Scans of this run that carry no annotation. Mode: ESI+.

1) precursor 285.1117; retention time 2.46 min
98.0641:96 98.0704:81 121.0678:76 135.0636:87 141.0934:69 145.0895:90 150.1126:65 156.0530:91 159.0745:81 164.1204:68 169.0634:74 171.1093:94 173.0923:76 175.1035:97 186.1043:69 189.0792:71 200.1444:82 208.0929:100

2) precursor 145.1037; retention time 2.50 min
105.0264:56 105.0329:100 105.0394:84 105.0459:43 105.0524:21 105.0589:14

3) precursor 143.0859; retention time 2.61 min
129.1655:14 129.1727:60 129.1799:100 129.1871:79 129.1943:30 129.2016:16 139.8965:19

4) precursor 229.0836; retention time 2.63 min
103.0635:97 109.0675:12 120.0148:32 135.8842:17 145.0666:65 159.1065:100 219.0725:59

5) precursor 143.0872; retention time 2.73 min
115.0370:25 115.0438:78 115.0507:100 115.0575:58 115.0643:27 115.0711:14

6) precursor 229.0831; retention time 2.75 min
107.0801:100 111.0731:90 116.0611:85 119.0496:68 128.9851:85 135.0858:92 145.0972:30 155.0787:86 173.0756:75 197.1279:68 200.0816:42

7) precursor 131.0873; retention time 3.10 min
111.8107:100

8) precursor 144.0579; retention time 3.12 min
100.4305:80 100.9786:100

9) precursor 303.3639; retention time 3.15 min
113.1241:69 119.0843:61 134.0763:86 135.0488:73 135.0710:53 152.0799:84 163.9414:35 175.0783:59 176.0039:70 190.9703:59 192.1218:42 192.9855:100 199.0587:99 203.0029:87 211.1180:35 275.9844:33 285.1222:84

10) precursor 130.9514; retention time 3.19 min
106.1162:26 106.1227:77 106.1293:100 106.1358:62 106.1424:21

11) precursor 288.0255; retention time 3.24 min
97.0604:72 97.0667:75 108.0946:76 110.0714:64 112.0727:84 131.0126:100 135.0784:60 145.0972:66 187.0846:66 208.0379:75 211.1088:64 217.1309:69 238.1298:62 243.1445:52 248.0215:66 250.0963:69 266.1244:54 273.2374:81

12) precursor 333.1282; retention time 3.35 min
122.0621:68 122.0691:100 122.0762:69 130.0910:71 142.0910:80 156.0848:66 179.0928:66 180.9591:79 180.9676:70 189.0880:98 189.0967:94 208.9366:70 211.1180:74 214.1093:75 243.1346:66 247.1321:71 269.0646:83 269.0750:99

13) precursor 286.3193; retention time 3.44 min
110.0647:63 111.0464:56 123.0747:43 130.0983:52 132.0981:41 135.0784:100 159.1225:49 175.1035:68 196.1215:42 212.1344:44 214.0721:50 217.1496:46 227.1932:40 229.0638:53 229.1022:48 238.0808:39 259.1562:41 263.0870:54

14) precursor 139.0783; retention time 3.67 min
124.9915:100

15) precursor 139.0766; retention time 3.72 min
120.6418:73 120.6488:100 134.7906:91 134.7980:91

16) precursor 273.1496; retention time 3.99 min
105.0785:94 122.1113:77 130.0693:59 133.9587:58 135.0046:58 137.0788:78 147.0777:51 150.0892:88 158.0987:73 159.0745:55 167.0626:77 177.9049:73 187.1715:49 191.0757:36 199.0856:97 209.1111:100 230.1706:38 260.1080:59

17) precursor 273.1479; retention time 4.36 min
105.0524:96 124.0560:75 126.9661:100 145.9707:62 147.0084:84 171.0844:82 203.0391:18 219.0349:64

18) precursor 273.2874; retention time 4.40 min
102.9346:100 110.8992:39 132.8656:36 157.0941:82 164.0797:92 171.1093:67 172.1077:75 187.0759:42 214.0907:59 216.1027:100 225.1111:61 227.0114:36

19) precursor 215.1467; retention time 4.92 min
105.0720:100 106.9881:61 107.0867:60 115.0643:52 117.0760:51 121.1027:73 128.0706:48 133.1073:53 142.0835:68 145.0666:58 146.0781:56 155.0866:73 157.1021:56 161.1398:61 167.0708:49 167.1037:63 171.0760:54 182.1229:73

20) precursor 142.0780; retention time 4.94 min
124.9489:100 124.9915:100

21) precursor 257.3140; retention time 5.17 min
110.8524:29 117.0691:36 118.9388:82 128.9274:58 142.0683:100 153.0605:87 153.0920:91 169.0964:75 171.0345:48 208.8081:23 221.0794:47

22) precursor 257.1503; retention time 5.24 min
117.9228:100 123.0888:76 129.0789:92 132.0762:60 133.0561:14 192.0602:58

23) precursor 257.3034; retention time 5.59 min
106.9093:67 109.1073:39 123.1099:100 151.0634:66 156.0769:48

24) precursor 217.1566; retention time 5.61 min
96.9353:22 96.9416:24 103.0570:93 105.0720:100 107.0670:93 109.1007:79 117.0622:80 128.0419:77 129.0644:87 130.0476:66 144.0586:83 145.1584:26 146.0628:54 175.1119:35

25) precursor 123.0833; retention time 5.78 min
110.8657:100

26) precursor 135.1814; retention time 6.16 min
102.0152:100 102.0216:100 102.0280:62

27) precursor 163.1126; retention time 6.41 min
103.0570:82 128.0706:100

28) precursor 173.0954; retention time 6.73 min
105.0459:100 105.0655:91 124.9347:7 124.9489:14

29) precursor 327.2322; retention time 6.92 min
105.0655:72 142.0683:71 145.1125:82 165.0493:19 169.0964:100 187.1107:18 188.1547:49 210.8597:64 246.0350:30 246.0948:55 258.9314:24 282.2020:64

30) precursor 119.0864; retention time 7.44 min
102.8895:100

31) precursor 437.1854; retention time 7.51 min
105.0655:73 106.0704:87 137.0564:66 137.1308:84 141.0708:69 147.0854:76 161.1398:81 163.1455:82 177.1686:91 198.9870:84 202.0448:81 209.0835:100 227.1454:81 275.1199:76 296.1879:46 331.2264:73 341.1713:48 421.1110:82

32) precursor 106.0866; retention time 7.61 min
102.1756:50 102.1820:100 102.1884:70

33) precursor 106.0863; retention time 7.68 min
104.3506:88 104.3571:100

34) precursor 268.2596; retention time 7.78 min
102.1371:93 110.0714:95 147.1085:100 159.1145:30 210.9612:97

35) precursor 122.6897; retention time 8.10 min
102.3940:100

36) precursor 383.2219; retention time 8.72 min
97.0354:49 97.0416:44 109.1007:69 123.0535:63 126.0375:91 133.0194:39 210.0858:100 223.1523:55 245.0696:51 247.1021:68 259.0234:45 273.2165:72 275.1410:61 280.1678:53 303.9550:48 320.0296:62 381.1436:68

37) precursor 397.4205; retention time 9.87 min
122.1113:100 137.1531:57 156.9747:68 175.1035:53 208.1295:88 211.1550:57 222.1573:63 235.0233:55 235.1402:47 268.1486:63 297.1943:44 309.2709:71 352.0136:65 395.3089:53

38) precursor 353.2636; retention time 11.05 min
121.0608:60 141.9926:55 155.0629:34 158.0508:77 171.0096:61 201.0710:81 222.0531:31 224.0356:100 226.0459:34 241.0496:50 273.0170:52 282.1700:42 305.1743:54 338.1163:34

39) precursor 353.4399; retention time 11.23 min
111.1200:72 197.1457:67 224.0261:51 246.9624:32 254.0288:65 256.0269:100 289.1148:81 305.1632:85 321.2237:26

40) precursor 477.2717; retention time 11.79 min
181.0274:70 183.0240:59 185.1351:55 189.0007:74 195.0291:55 195.9970:83 209.0376:54 213.0048:85 215.0024:56 215.0583:86 227.0209:95 228.1995:64 277.1462:100 286.1527:66 312.0807:70 330.1869:72 396.2312:68 413.2240:59

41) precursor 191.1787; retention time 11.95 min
120.2376:43 120.2446:100 120.2515:100 120.2585:43 124.9347:57 124.9915:57 155.7676:57

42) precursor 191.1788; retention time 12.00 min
174.0462:14 174.0546:57 174.0629:100 174.0713:81 174.0797:38 174.0881:17

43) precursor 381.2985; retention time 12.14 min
151.9468:42 170.9598:85 378.2847:100

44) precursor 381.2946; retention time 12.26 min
124.9489:15 149.0406:78 266.2384:100 296.1113:25 348.1870:95 379.1870:51

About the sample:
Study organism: Fungi
MS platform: micrOTOF
Preparation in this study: Crude extracts of fungal pure cultures analysed by UPLC-HR-ESI-MS/MS on a micrOTOF instrument.
Method: UPLC-HR-ESI-MS/MS micrOTOF
Setting: root endosphere of plants, Europe
Material: crude extract of pure culture
Data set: Metabolomics-based chemotaxonomy of root endophytic fungi - UPLC-HR-ESI-MS/MS dataset
